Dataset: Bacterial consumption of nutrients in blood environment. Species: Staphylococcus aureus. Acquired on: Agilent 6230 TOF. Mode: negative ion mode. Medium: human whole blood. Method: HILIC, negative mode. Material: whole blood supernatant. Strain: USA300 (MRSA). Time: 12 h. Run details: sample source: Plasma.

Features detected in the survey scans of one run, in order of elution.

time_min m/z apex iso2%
1.75 368.090 1.0e4 -
1.75 624.200 9.4e3 -
1.75 327.035 9.1e3 -
1.75 410.919 9.1e3 -
1.75 221.029 7.5e3 -
1.75 625.890 7.1e3 -
1.76 735.335 2.8e4 -
1.76 174.947 2.7e4 -
1.76 721.321 2.4e4 -
1.76 181.047 2.3e4 -
1.76 140.992 2.1e4 -
1.76 541.157 2.1e4 -
1.76 550.085 2.0e4 -
1.76 159.022 2.0e4 -
1.76 749.350 2.0e4 35
1.76 302.017 2.0e4 -
1.76 265.145 1.9e4 -
1.76 330.953 1.9e4 -
1.76 316.892 1.9e4 -
1.76 78.918 1.8e4 -
1.76 88.987 1.8e4 -
1.76 373.072 1.7e4 -
1.76 371.985 1.6e4 -
1.76 513.164 1.6e4 -
1.76 85.028 1.5e4 -
1.76 130.049 1.5e4 -
1.76 298.885 1.4e4 -
1.76 163.033 1.3e4 -
1.76 590.101 1.3e4 -
1.76 398.109 1.3e4 -
1.76 531.230 1.3e4 -
1.76 334.068 1.3e4 -
1.76 502.205 1.3e4 -
1.76 707.307 1.3e4 -
1.76 451.949 1.3e4 -
1.76 308.017 1.2e4 -
1.76 372.068 1.2e4 -
1.76 611.882 1.2e4 -
1.76 516.231 1.2e4 -
1.76 490.209 1.1e4 -
1.76 281.081 1.1e4 -
1.76 492.231 1.0e4 -
1.76 531.914 1.0e4 -
1.76 130.994 9.9e3 -
1.76 203.040 9.9e3 -
1.76 362.064 9.8e3 -
1.76 763.364 9.2e3 -
1.76 337.051 9.2e3 -
1.76 582.278 8.0e3 -
1.76 237.060 7.4e3 -
1.76 640.219 7.1e3 -
1.78 501.218 3.2e4 -
1.78 517.214 3.0e4 -
1.78 199.969 2.7e4 -
1.78 451.185 2.4e4 -
1.78 610.996 2.3e4 -
1.78 354.125 2.3e4 -
1.78 103.003 2.1e4 -
1.78 158.950 2.0e4 -
1.78 180.033 1.9e4 -
1.78 508.199 1.8e4 -
1.78 381.110 1.8e4 -
1.78 655.258 1.6e4 -
1.78 80.916 1.6e4 -
1.78 213.010 1.6e4 -
1.78 421.144 1.5e4 -
1.78 168.016 1.5e4 -
1.78 494.185 1.4e4 -
1.78 483.150 1.4e4 -
1.78 498.281 1.4e4 -
1.78 537.211 1.3e4 -
1.78 566.216 1.2e4 -
1.78 530.268 1.1e4 -
1.78 435.166 1.1e4 -
1.78 241.010 1.1e4 -
1.78 267.060 1.1e4 -
1.78 415.054 1.0e4 -
1.78 852.294 1.0e4 -
1.78 283.125 8.4e3 -
1.78 513.934 7.8e3 -
1.78 132.028 7.4e3 -
1.80 167.007 2.4e4 -
1.80 729.874 2.4e4 -
1.80 467.157 2.3e4 -
1.80 223.040 2.2e4 -
1.80 407.135 2.0e4 -
1.80 321.033 1.9e4 -
1.80 424.066 1.8e4 -
1.80 734.219 1.8e4 -
1.80 417.072 1.7e4 -
1.80 471.130 1.7e4 -
1.80 597.185 1.7e4 -
1.80 160.056 1.6e4 -
1.80 130.954 1.5e4 -
1.80 309.163 1.2e4 -
1.80 475.107 1.1e4 -
1.80 495.187 1.1e4 -
1.80 527.914 1.1e4 -
1.80 180.838 1.0e4 -
1.80 230.008 1.0e4 -
1.80 565.143 9.8e3 -
1.80 828.932 9.6e3 -
1.80 178.885 9.5e3 -
1.80 295.126 9.2e3 -
1.80 309.005 9.0e3 -
1.80 322.073 8.6e3 -
1.80 499.178 8.6e3 -
1.80 455.122 8.2e3 -
1.81 505.225 2.7e4 -
1.81 178.840 2.2e4 -
1.81 631.898 1.9e4 -
1.81 146.041 1.6e4 -
1.81 176.840 1.6e4 -
1.81 243.015 1.5e4 -
1.81 315.997 1.5e4 -
1.81 300.039 1.1e4 -
1.81 171.055 9.5e3 -
1.81 221.951 8.7e3 -
1.81 335.051 8.2e3 -
1.81 345.027 7.4e3 -
1.83 487.127 3.0e4 -
1.83 733.146 2.9e4 -
1.83 155.864 2.8e4 -
1.83 354.063 2.4e4 -
1.83 468.142 2.2e4 -
1.83 454.219 2.0e4 -
1.83 426.175 2.0e4 -
1.83 322.006 1.7e4 -
1.83 303.995 1.5e4 -
1.83 421.139 1.4e4 -
1.83 827.851 1.4e4 -
1.83 504.182 1.3e4 -
1.83 212.019 1.2e4 -
1.83 236.091 1.2e4 -
1.83 472.233 1.1e4 -
1.83 353.206 1.1e4 -
1.83 209.959 9.9e3 -
1.83 303.025 9.9e3 -
1.83 465.171 9.3e3 -
1.83 138.016 8.8e3 -
1.83 405.136 8.2e3 -
1.83 730.952 8.2e3 -
1.83 72.992 7.8e3 -
1.85 440.205 2.7e4 -
1.85 240.026 2.7e4 -
1.85 224.024 2.6e4 -
1.85 1056.953 1.9e4 -
1.85 305.988 1.9e4 -
1.85 92.927 1.5e4 -
1.85 485.151 1.5e4 -
1.85 189.018 1.5e4 -
1.85 547.219 1.2e4 -
1.85 114.936 9.5e3 -
1.85 282.039 8.9e3 -
1.85 232.040 8.6e3 -
1.85 284.044 8.6e3 -
1.85 533.923 8.0e3 -
1.85 468.230 7.7e3 -
1.85 745.848 7.5e3 -
1.86 237.984 3.2e4 -
1.86 533.210 2.8e4 -
1.86 363.120 2.2e4 -
1.86 154.965 1.9e4 -
1.86 244.022 1.7e4 -
1.86 249.970 1.4e4 -
1.86 200.095 1.4e4 -
1.86 612.289 1.1e4 -
1.86 458.210 1.0e4 -
1.86 122.975 1.0e4 -
1.86 1053.881 9.0e3 -
1.86 202.091 8.8e3 -
1.86 786.519 8.6e3 -
1.86 269.126 7.9e3 -
1.88 1057.897 2.4e4 -
1.88 549.233 1.7e4 -
1.88 172.836 1.6e4 -
1.88 268.992 1.6e4 -
1.88 414.090 1.5e4 -
1.88 646.790 1.2e4 -
1.88 652.357 1.2e4 -
1.88 94.924 9.8e3 -
1.88 696.348 8.8e3 -
1.88 744.767 7.5e3 -
1.88 873.191 7.4e3 -
1.88 635.058 7.0e3 -
1.88 161.004 6.9e3 -
1.88 849.834 6.9e3 -
1.90 367.104 1.8e4 -
1.90 170.832 1.4e4 -
1.90 682.339 1.3e4 -
1.90 174.835 1.2e4 -
1.90 168.834 9.8e3 -
1.90 668.327 9.5e3 -
1.90 449.201 8.9e3 -
1.90 146.956 8.5e3 -
1.90 1045.982 7.4e3 -
1.91 94.980 2.9e4 -
1.91 229.041 2.2e4 -
1.91 771.501 1.8e4 -
1.91 514.276 1.6e4 -
1.91 317.021 1.6e4 -
1.91 785.516 1.5e4 -
1.91 848.751 9.6e3 -
1.91 458.219 9.3e3 -
1.91 516.208 8.0e3 -
1.91 79.957 7.6e3 -
1.91 499.186 6.4e3 -
1.93 523.189 2.0e4 -
1.93 358.045 1.8e4 -
1.93 325.078 1.6e4 -
1.93 265.996 1.2e4 -
1.93 530.237 9.8e3 -
1.93 360.045 9.8e3 -
1.93 696.354 8.6e3 -
1.93 532.239 7.0e3 -
1.95 690.215 1.7e4 -
1.95 539.268 1.7e4 -
1.95 619.283 1.2e4 -
1.95 486.106 1.2e4 -
1.95 810.168 1.1e4 -
1.95 621.158 1.0e4 -
1.95 908.149 8.6e3 -
1.96 591.147 3.0e4 -
1.96 133.948 2.4e4 -
1.96 438.033 1.6e4 -
1.96 711.106 1.3e4 -
1.96 809.082 1.3e4 -
1.96 525.171 8.4e3 -
1.96 1037.991 7.4e3 -
1.96 929.038 6.3e3 -
1.98 638.341 1.4e4 -
1.98 681.345 8.3e3 -
1.98 613.138 7.2e3 -
1.98 695.357 7.0e3 -
1.98 267.054 5.9e3 -
2.00 454.122 2.6e4 -
2.00 340.056 2.2e4 -
2.00 624.328 1.6e4 -
2.00 223.044 1.6e4 -
2.00 400.077 1.3e4 -
2.00 263.072 1.2e4 -
2.00 455.115 1.0e4 -
2.00 252.908 1.0e4 -
2.00 582.174 7.5e3 -
2.00 683.316 6.4e3 -
2.00 701.047 5.9e3 -
2.00 612.160 5.8e3 -
2.01 453.035 2.7e4 -
2.01 453.135 1.9e4 -
2.01 201.044 1.5e4 -
2.01 440.108 1.4e4 -
2.01 598.281 1.4e4 -
2.01 750.776 1.3e4 -
2.01 587.264 1.3e4 -
2.01 551.269 1.3e4 -
2.01 185.021 1.3e4 -
2.01 652.798 1.2e4 -
2.01 628.286 1.2e4 -
2.01 469.118 1.0e4 -
2.01 370.078 1.0e4 -
2.01 667.331 9.6e3 -
2.01 711.332 9.0e3 -
2.01 175.018 8.7e3 -
2.01 391.135 7.6e3 -
2.01 766.751 6.7e3 -
2.01 747.239 6.6e3 -
2.01 402.997 6.5e3 -
2.01 563.220 6.1e3 -
2.01 330.882 6.0e3 -
2.01 668.784 5.9e3 -
2.03 484.107 2.7e4 -
2.03 190.018 2.6e4 -
2.03 111.002 2.4e4 -
2.03 352.964 2.1e4 -
2.03 216.927 1.9e4 -
2.03 434.862 1.9e4 -
2.03 649.259 1.7e4 -
2.03 348.128 1.4e4 -
2.03 258.075 1.3e4 -
2.03 385.129 1.0e4 -
2.03 697.318 1.0e4 -
2.03 554.821 8.8e3 -
2.03 376.092 8.6e3 -
2.03 572.991 6.4e3 -
2.03 510.172 6.4e3 -
2.03 573.233 6.1e3 -
2.05 568.266 3.2e4 -
2.05 532.839 3.0e4 -
2.05 439.017 2.2e4 -
2.05 597.288 1.9e4 -
2.05 554.250 1.6e4 -
2.05 541.220 1.4e4 -
2.05 279.041 1.4e4 -
2.05 625.228 1.4e4 -
2.05 380.085 1.1e4 -
2.05 668.340 1.0e4 -
2.05 112.038 9.6e3 -
2.05 625.324 9.4e3 -
2.05 548.814 9.0e3 -
2.05 371.089 7.8e3 -
2.05 669.986 7.0e3 -
2.05 558.966 6.4e3 -
2.06 452.053 2.7e4 -
2.06 263.018 2.6e4 -
2.06 582.282 2.5e4 -
2.06 596.293 1.6e4 -
2.06 463.202 1.4e4 -
2.06 292.067 1.3e4 -
2.06 610.313 1.3e4 -
2.06 180.050 1.1e4 -
2.06 84.976 1.0e4 -
2.06 381.088 8.4e3 -
2.06 753.399 7.5e3 -
2.06 739.383 6.1e3 -
2.08 219.045 1.4e4 -
2.08 376.088 7.5e3 -
2.10 678.887 2.6e4 -
2.10 532.252 1.1e4 -
2.10 798.845 1.1e4 -
2.10 428.094 1.1e4 -
2.10 522.110 7.6e3 -
2.10 559.216 7.2e3 -
2.11 693.249 3.1e4 -
2.11 654.337 2.7e4 -
2.11 286.980 1.6e4 -
2.11 642.298 1.5e4 -
2.11 700.868 1.5e4 -
2.11 377.065 1.3e4 -
2.11 656.312 1.3e4 -
2.11 364.963 1.3e4 -
2.11 333.062 1.2e4 -
2.11 602.891 9.6e3 -
2.11 596.884 9.1e3 -
2.11 358.047 8.7e3 -
2.11 581.983 7.4e3 -
2.11 449.181 7.0e3 -
2.11 911.184 5.9e3 -
2.13 347.081 2.7e4 -
2.13 204.993 2.4e4 -
2.13 426.125 2.0e4 -
2.13 235.039 1.8e4 -
2.13 297.048 1.4e4 -
2.13 281.017 1.4e4 -
2.13 367.100 1.4e4 -
2.13 595.273 1.3e4 -
2.13 668.345 1.3e4 -
2.13 302.018 1.1e4 -
2.13 314.054 1.1e4 -
2.13 765.211 1.0e4 -
2.13 1021.614 1.0e4 -
2.13 485.225 9.2e3 -
2.13 650.960 8.2e3 -
2.13 602.222 7.1e3 -
2.13 794.748 6.4e3 -
2.13 670.321 6.1e3 -
2.13 504.915 5.9e3 -
2.15 463.196 1.3e4 -
2.15 503.197 1.2e4 -
2.15 397.113 1.1e4 -
2.15 509.218 1.1e4 -
2.15 266.985 1.0e4 -
2.15 489.172 1.0e4 -
2.15 199.051 8.7e3 -
2.15 341.191 6.6e3 -
2.15 382.100 6.4e3 -
2.15 375.107 6.0e3 -
2.15 187.943 5.8e3 -
2.16 133.942 2.2e4 -
2.16 511.243 1.8e4 -
2.16 478.218 1.8e4 -
2.16 495.205 1.7e4 -
2.16 525.256 1.5e4 -
2.16 230.014 1.3e4 -
2.16 375.034 1.0e4 -
2.16 291.038 1.0e4 -
2.16 237.050 9.7e3 -
2.16 611.291 7.1e3 -
2.16 669.336 6.7e3 -
2.16 339.037 6.0e3 -
2.16 705.926 5.9e3 -
2.18 1066.927 2.0e4 -
2.18 187.008 1.6e4 -
2.18 487.990 1.5e4 -
2.18 635.874 1.2e4 -
2.18 607.947 8.6e3 -
2.18 467.168 8.3e3 -
2.18 517.213 7.5e3 -
2.18 504.173 6.5e3 -
2.20 223.036 8.9e3 -
2.20 546.266 8.7e3 -
2.20 381.095 8.5e3 -
2.20 236.042 7.1e3 -
2.20 518.227 6.1e3 -
2.21 662.910 2.9e4 -
2.21 640.322 2.8e4 -
2.21 601.211 1.5e4 -
2.21 321.035 9.5e3 -
2.21 782.872 8.6e3 -
2.21 379.074 8.3e3 -
2.21 180.045 6.9e3 -
